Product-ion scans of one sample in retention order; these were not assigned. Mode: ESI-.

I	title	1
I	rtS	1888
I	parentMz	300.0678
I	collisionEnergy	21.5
#Mass Int.
112.984 100.0
255.929 28.1
243.929 14.2
71.041 10.5
187.941 10.3
211.939 10.3
231.932 9.2
263.890 7.5
71.045 7.0
254.921 4.6
//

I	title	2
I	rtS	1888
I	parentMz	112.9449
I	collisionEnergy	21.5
#Mass Int.
68.994 100.0
//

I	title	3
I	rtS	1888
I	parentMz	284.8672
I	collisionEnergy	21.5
#Mass Int.
252.877 100.0
112.984 11.9
158.890 11.9
284.867 4.2
//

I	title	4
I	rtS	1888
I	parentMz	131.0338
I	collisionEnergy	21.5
#Mass Int.
69.914 100.0
113.925 41.8
99.924 37.4
87.044 30.7
131.033 10.9
106.975 10.0
68.907 9.0
81.993 9.0
//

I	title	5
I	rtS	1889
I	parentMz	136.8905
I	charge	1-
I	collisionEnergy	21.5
#Mass Int.
136.891 100.0
93.033 11.8
93.044 9.1
99.935 2.2
//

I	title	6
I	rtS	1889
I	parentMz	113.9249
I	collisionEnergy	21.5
#Mass Int.
68.994 100.0
69.998 89.8
113.925 23.7
59.049 5.3
97.930 4.6
57.033 2.2
//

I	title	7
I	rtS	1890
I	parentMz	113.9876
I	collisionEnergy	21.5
#Mass Int.
68.994 100.0
69.998 87.6
113.988 17.6
59.049 5.2
71.035 5.0
97.930 4.2
57.033 3.5
71.031 3.3
//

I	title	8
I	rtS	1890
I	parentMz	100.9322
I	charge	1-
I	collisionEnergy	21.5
#Mass Int.
100.932 100.0
51.032 1.4
83.100 1.3
//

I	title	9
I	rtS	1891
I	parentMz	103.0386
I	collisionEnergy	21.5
#Mass Int.
57.033 100.0
59.049 27.9
103.039 17.4
96.043 6.9
//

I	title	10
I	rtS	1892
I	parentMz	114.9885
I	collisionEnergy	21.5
#Mass Int.
68.994 100.0
99.924 96.2
70.966 27.4
97.930 20.4
114.988 11.8
71.013 6.3
//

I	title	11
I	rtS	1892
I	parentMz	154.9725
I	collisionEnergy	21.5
#Mass Int.
112.984 100.0
60.986 25.3
68.994 15.6
58.990 10.0
//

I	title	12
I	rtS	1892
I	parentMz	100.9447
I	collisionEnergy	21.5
#Mass Int.
100.945 100.0
71.041 7.7
71.044 3.1
71.033 1.9
//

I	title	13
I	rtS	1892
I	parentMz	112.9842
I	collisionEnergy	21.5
#Mass Int.
68.994 100.0
112.984 9.9
//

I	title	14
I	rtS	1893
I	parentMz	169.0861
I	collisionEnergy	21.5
#Mass Int.
125.096 100.0
169.086 47.5
134.893 10.8
71.049 8.2
134.864 6.4
165.149 5.0
60.964 4.8
110.918 4.3
//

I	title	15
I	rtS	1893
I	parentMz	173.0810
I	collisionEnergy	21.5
#Mass Int.
173.081 100.0
111.080 64.8
112.984 24.7
129.878 9.3
68.008 8.3
//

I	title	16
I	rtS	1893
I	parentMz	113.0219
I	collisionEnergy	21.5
#Mass Int.
68.994 100.0
//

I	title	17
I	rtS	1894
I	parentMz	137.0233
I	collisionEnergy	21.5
#Mass Int.
137.023 100.0
93.033 91.9
93.044 90.9
//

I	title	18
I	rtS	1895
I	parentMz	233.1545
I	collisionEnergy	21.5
#Mass Int.
233.154 100.0
138.999 53.9
201.940 17.0
112.984 16.5
200.940 12.6
188.942 10.8
157.884 5.5
159.893 4.6
201.878 2.5
139.893 2.4
//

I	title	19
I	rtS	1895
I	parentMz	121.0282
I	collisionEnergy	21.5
#Mass Int.
121.028 100.0
94.028 4.4
55.064 3.0
61.987 2.6
//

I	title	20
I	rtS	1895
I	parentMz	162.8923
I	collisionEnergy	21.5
#Mass Int.
162.893 100.0
118.991 10.7
119.049 7.8
53.084 2.5
//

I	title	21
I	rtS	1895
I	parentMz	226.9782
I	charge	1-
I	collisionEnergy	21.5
#Mass Int.
112.984 100.0
68.994 6.6
//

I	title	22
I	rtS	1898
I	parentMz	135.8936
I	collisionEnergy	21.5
#Mass Int.
135.894 100.0
106.913 5.3
125.907 5.1
//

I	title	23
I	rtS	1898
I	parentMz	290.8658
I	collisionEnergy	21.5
#Mass Int.
258.876 100.0
164.888 11.0
290.866 2.8
258.904 2.4
//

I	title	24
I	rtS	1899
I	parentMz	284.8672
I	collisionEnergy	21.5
#Mass Int.
252.877 100.0
112.984 11.3
158.890 8.9
284.869 3.2
//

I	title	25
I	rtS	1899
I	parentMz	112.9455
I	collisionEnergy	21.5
#Mass Int.
68.994 100.0
//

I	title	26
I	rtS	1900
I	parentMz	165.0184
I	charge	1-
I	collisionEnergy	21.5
#Mass Int.
121.028 100.0
71.043 29.0
165.018 24.4
71.038 10.7
71.046 10.2
57.049 6.9
//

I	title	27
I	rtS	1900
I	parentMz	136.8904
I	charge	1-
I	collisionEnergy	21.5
#Mass Int.
136.891 100.0
93.033 14.1
93.044 7.3
77.977 1.9
//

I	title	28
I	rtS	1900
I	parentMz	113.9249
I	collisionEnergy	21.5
#Mass Int.
68.994 100.0
69.998 93.1
113.925 29.1
59.049 5.7
57.033 3.5
97.930 3.3
//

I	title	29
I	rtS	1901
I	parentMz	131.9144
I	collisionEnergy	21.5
#Mass Int.
115.919 100.0
99.924 13.4
100.933 5.5
117.057 3.4
//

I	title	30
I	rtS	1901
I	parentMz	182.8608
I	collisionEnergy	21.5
#Mass Int.
182.859 100.0
112.984 48.2
71.038 7.6
71.042 5.8
68.994 5.0
71.045 4.9
119.076 3.0
120.880 3.0
//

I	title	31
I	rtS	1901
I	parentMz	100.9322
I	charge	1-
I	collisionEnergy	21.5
#Mass Int.
100.932 100.0
53.044 1.7
59.910 1.7
//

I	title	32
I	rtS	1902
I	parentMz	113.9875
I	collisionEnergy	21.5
#Mass Int.
68.994 100.0
69.998 89.1
113.987 20.5
59.049 4.3
97.930 4.2
57.033 3.4
//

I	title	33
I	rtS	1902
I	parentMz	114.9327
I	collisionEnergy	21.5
#Mass Int.
114.933 100.0
68.994 77.2
99.924 47.0
97.930 8.4
71.049 6.2
//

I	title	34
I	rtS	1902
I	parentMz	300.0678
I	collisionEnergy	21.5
#Mass Int.
112.984 100.0
255.929 28.5
71.041 13.8
211.939 13.6
243.928 12.0
263.890 10.7
187.941 9.8
254.923 7.5
231.931 7.1
71.045 6.3
//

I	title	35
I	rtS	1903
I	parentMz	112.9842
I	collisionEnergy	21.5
#Mass Int.
68.994 100.0
112.984 8.9
59.049 2.2
//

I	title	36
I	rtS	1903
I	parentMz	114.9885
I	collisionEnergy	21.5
#Mass Int.
68.994 100.0
99.924 56.2
70.969 13.1
97.930 10.2
70.965 9.4
114.989 7.9
93.057 4.7
50.005 4.7
//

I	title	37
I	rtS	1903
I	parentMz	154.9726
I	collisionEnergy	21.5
#Mass Int.
112.984 100.0
60.986 24.7
68.994 18.0
58.990 9.7
71.033 9.3
154.973 3.8
111.080 3.6
//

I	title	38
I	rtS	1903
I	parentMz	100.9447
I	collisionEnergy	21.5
#Mass Int.
100.932 100.0
100.945 89.9
100.925 58.0
99.924 36.2
//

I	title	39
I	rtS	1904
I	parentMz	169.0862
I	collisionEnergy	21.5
#Mass Int.
125.096 100.0
169.086 29.8
71.042 18.0
125.059 7.8
134.865 7.4
71.049 7.1
71.035 4.1
//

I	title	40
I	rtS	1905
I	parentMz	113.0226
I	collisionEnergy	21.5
#Mass Int.
68.994 100.0
//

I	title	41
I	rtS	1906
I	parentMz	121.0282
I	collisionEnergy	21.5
#Mass Int.
121.028 100.0
70.040 27.7
61.987 4.4
//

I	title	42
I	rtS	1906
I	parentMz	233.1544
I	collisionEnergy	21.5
#Mass Int.
233.154 100.0
138.999 55.6
112.984 18.1
201.940 17.1
200.939 14.5
188.941 7.7
157.884 4.6
159.893 3.9
137.003 2.9
201.956 2.6
//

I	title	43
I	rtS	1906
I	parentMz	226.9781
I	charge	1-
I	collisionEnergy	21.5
#Mass Int.
112.984 100.0
68.994 7.4
//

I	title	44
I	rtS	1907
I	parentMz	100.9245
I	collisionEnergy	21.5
#Mass Int.
100.932 100.0
100.945 88.3
100.924 64.0
99.924 33.5
//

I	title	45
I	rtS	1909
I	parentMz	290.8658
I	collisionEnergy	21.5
#Mass Int.
258.876 100.0
164.888 8.8
70.025 7.5
290.866 3.2
258.904 2.1
//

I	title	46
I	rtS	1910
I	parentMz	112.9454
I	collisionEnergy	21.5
#Mass Int.
68.994 100.0
//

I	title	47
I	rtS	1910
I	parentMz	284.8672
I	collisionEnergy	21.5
#Mass Int.
252.877 100.0
112.984 14.0
158.890 8.5
284.866 3.2
112.977 2.2
//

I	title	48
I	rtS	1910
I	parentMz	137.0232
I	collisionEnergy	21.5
#Mass Int.
137.023 100.0
93.033 97.3
93.044 72.1
108.021 18.9
92.035 16.0
//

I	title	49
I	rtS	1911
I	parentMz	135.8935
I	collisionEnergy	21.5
#Mass Int.
135.893 100.0
71.042 24.3
71.045 10.0
93.033 9.9
71.036 7.4
122.959 6.3
122.877 5.9
//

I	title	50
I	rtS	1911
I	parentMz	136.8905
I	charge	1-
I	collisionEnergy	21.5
#Mass Int.
136.890 100.0
93.033 12.2
93.044 8.5
99.925 2.5
53.895 1.9
//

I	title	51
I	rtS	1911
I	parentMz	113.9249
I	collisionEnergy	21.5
#Mass Int.
68.994 100.0
69.998 84.5
113.925 26.3
59.049 4.5
97.930 3.3
57.033 2.6
//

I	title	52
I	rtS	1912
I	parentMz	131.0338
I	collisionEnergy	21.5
#Mass Int.
113.925 100.0
87.044 86.0
131.034 45.6
99.924 33.3
52.979 20.5
64.027 17.8
//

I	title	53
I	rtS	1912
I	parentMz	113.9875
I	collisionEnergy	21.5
#Mass Int.
68.994 100.0
69.998 98.0
113.988 18.6
71.031 4.8
59.049 4.1
57.033 4.0
71.035 3.3
97.930 3.3
//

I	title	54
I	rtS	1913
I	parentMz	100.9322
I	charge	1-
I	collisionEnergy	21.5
#Mass Int.
100.932 100.0
98.129 1.7
//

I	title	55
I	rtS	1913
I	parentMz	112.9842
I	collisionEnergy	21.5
#Mass Int.
68.994 100.0
112.984 9.4
//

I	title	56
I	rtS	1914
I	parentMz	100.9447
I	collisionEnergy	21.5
#Mass Int.
100.932 100.0
100.945 77.2
100.924 50.8
99.924 33.2
//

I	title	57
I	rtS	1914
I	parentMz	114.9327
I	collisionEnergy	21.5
#Mass Int.
114.933 100.0
68.994 74.1
99.924 32.1
70.968 13.5
97.930 5.5
71.049 4.4
93.062 3.6
//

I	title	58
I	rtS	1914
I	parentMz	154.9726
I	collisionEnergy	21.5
#Mass Int.
112.984 100.0
60.986 26.2
68.994 18.8
58.990 11.3
111.080 2.3
111.044 2.0
//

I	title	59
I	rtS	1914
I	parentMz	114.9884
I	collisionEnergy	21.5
#Mass Int.
68.994 100.0
99.924 60.3
97.930 19.2
114.989 9.1
71.049 5.6
69.998 5.2
94.891 4.2
//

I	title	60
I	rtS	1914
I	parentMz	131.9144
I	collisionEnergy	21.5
#Mass Int.
115.919 100.0
99.924 13.8
100.932 7.7
58.956 3.7
52.998 3.0
64.958 2.8
//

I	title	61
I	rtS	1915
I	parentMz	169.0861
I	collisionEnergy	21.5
#Mass Int.
125.096 100.0
169.086 35.9
125.060 7.8
134.894 5.9
59.019 5.0
97.942 4.7
//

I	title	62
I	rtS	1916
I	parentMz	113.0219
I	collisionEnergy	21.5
#Mass Int.
68.994 100.0
//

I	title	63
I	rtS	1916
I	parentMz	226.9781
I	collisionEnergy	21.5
#Mass Int.
112.984 100.0
68.994 7.1
//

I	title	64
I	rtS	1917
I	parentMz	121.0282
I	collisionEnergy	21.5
#Mass Int.
121.028 100.0
70.040 32.8
112.984 3.6
94.028 3.2
//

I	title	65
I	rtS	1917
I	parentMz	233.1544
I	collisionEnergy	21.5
#Mass Int.
233.154 100.0
138.999 47.6
70.018 22.2
200.939 18.4
112.984 15.6
201.940 15.3
159.893 5.7
157.884 5.1
188.942 5.0
137.004 3.3
//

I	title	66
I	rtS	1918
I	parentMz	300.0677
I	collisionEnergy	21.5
#Mass Int.
112.984 100.0
255.928 24.8
243.929 10.0
263.889 9.5
211.939 8.8
187.941 6.5
231.931 6.1
68.994 6.1
261.893 5.9
234.103 3.7
//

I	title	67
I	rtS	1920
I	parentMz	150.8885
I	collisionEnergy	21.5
#Mass Int.
118.898 100.0
150.888 37.0
71.042 26.3
71.045 12.7
107.049 8.9
93.033 7.9
71.036 6.4
//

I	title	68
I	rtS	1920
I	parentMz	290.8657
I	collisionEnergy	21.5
#Mass Int.
258.876 100.0
164.888 9.6
290.867 3.0
//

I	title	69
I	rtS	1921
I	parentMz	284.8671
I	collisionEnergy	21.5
#Mass Int.
252.877 100.0
112.984 16.5
158.889 11.9
284.867 4.0
//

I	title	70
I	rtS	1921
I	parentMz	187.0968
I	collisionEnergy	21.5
#Mass Int.
187.097 100.0
125.096 44.0
159.893 25.5
158.892 24.7
142.897 19.1
143.898 15.8
115.919 6.7
99.924 5.8
91.998 4.1
161.018 3.8
//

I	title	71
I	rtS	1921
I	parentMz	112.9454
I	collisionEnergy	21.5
#Mass Int.
68.994 100.0
//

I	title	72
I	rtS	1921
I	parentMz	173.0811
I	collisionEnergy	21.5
#Mass Int.
173.081 100.0
111.080 47.5
112.984 32.2
78.953 17.6
129.878 12.2
76.957 8.8
128.880 7.6
138.871 7.4
141.869 7.3
//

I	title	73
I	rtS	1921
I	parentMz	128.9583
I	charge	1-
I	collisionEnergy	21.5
#Mass Int.
71.044 100.0
71.040 97.2
85.028 83.9
51.883 37.5
51.318 32.8
64.702 32.0
//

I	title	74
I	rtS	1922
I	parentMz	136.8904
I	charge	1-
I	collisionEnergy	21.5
#Mass Int.
136.890 100.0
70.081 16.5
93.033 13.2
93.044 10.6
52.999 1.8
90.887 1.8
//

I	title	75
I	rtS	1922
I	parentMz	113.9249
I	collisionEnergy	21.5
#Mass Int.
68.994 100.0
69.998 94.4
113.925 29.4
59.049 4.6
57.033 3.5
//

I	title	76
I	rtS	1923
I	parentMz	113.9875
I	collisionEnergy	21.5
#Mass Int.
68.994 100.0
69.998 85.9
113.988 20.1
59.049 5.1
97.930 3.6
57.033 3.6
//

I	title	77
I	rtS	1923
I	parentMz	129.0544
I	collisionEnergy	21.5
#Mass Int.
70.446 100.0
85.028 46.0
120.006 19.0
110.221 18.2
61.987 17.1
68.877 16.4
80.803 16.4
77.311 16.1
//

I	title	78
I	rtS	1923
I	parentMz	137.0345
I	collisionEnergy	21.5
#Mass Int.
93.033 100.0
93.044 76.6
71.039 56.0
71.043 51.4
137.034 47.5
60.049 16.2
//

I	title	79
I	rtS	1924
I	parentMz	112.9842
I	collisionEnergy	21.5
#Mass Int.
68.994 100.0
112.984 9.4
//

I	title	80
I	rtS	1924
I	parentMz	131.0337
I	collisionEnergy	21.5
#Mass Int.
113.925 100.0
87.044 70.0
99.924 58.1
85.064 42.6
131.033 41.6
96.921 21.3
82.874 20.5
70.928 19.4
//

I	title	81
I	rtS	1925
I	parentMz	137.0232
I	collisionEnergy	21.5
#Mass Int.
93.033 100.0
137.023 95.7
93.044 60.2
//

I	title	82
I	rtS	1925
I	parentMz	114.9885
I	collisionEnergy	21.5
#Mass Int.
68.994 100.0
99.924 77.2
114.988 13.3
97.930 9.5
71.012 7.2
61.091 6.5
63.987 4.7
//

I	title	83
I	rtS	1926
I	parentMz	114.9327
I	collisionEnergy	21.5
#Mass Int.
114.933 100.0
68.994 75.0
99.924 46.0
97.930 13.4
71.034 13.1
71.048 3.9
//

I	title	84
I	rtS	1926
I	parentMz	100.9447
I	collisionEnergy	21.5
#Mass Int.
100.945 100.0
70.967 12.5
98.131 1.8
//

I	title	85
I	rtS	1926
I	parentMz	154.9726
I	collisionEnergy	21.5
#Mass Int.
112.984 100.0
60.986 25.0
68.994 16.1
58.990 10.7
111.080 2.7
//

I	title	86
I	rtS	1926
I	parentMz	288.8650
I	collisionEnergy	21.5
#Mass Int.
256.875 100.0
162.887 10.4
288.866 3.7
//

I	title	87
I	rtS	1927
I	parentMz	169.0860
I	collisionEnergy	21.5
#Mass Int.
125.096 100.0
169.086 30.0
71.049 5.7
134.893 5.0
125.060 4.9
83.049 3.8
70.877 3.5
51.912 3.1
54.031 3.1
78.869 3.1
//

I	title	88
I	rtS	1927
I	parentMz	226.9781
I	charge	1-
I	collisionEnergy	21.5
#Mass Int.
112.984 100.0
68.994 7.4
//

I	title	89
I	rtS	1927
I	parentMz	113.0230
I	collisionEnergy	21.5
#Mass Int.
68.994 100.0
//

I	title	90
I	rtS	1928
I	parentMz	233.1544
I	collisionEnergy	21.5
#Mass Int.
233.154 100.0
138.999 42.0
201.940 16.8
200.939 15.4
112.984 15.2
188.942 9.8
159.893 6.8
157.884 4.2
158.892 4.1
116.919 3.7
//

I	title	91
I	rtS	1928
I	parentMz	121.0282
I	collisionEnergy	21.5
#Mass Int.
121.028 100.0
69.044 3.4
92.055 3.0
//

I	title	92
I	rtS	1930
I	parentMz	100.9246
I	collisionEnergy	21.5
#Mass Int.
100.932 100.0
100.945 83.8
100.924 54.6
99.924 35.4
//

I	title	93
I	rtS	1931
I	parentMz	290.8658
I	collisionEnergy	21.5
#Mass Int.
258.876 100.0
164.888 13.6
290.866 2.4
112.984 2.2
//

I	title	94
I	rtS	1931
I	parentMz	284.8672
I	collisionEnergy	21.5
#Mass Int.
252.877 100.0
112.984 16.5
158.890 10.6
284.868 4.2
90.991 2.3
//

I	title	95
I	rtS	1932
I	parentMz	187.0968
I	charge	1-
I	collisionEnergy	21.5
#Mass Int.
187.097 100.0
125.096 40.8
158.892 24.9
159.893 24.5
143.898 16.0
142.897 15.4
99.924 9.2
51.910 4.4
116.927 4.4
126.099 3.4
//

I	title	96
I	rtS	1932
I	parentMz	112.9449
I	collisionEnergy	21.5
#Mass Int.
68.994 100.0
//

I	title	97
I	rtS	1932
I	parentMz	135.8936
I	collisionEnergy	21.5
#Mass Int.
135.893 100.0
80.006 8.4
110.076 8.3
108.939 7.4
123.981 7.3
85.954 7.0
//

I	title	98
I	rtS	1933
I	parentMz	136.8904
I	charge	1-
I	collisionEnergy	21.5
#Mass Int.
136.891 100.0
93.033 9.9
93.044 9.2
//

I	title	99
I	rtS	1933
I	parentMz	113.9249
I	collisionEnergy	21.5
#Mass Int.
68.994 100.0
69.998 77.7
113.925 28.1
59.049 6.2
57.033 3.3
97.930 2.2
//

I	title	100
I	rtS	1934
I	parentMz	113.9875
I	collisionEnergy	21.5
#Mass Int.
68.994 100.0
69.998 84.7
113.988 16.4
59.049 5.1
57.033 4.6
97.930 3.8
//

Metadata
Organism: Solanum lycopersicum
Mass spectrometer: Thermo Q Exactive Plus Orbitrap
Preparation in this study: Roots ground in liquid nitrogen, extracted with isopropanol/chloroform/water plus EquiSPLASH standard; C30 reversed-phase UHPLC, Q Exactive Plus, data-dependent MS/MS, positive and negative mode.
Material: roots
Treatment: control (no waterlogging)
Strain: Moneymaker
Extract: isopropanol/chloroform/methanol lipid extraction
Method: C30 reversed phase, negative mode
Dataset: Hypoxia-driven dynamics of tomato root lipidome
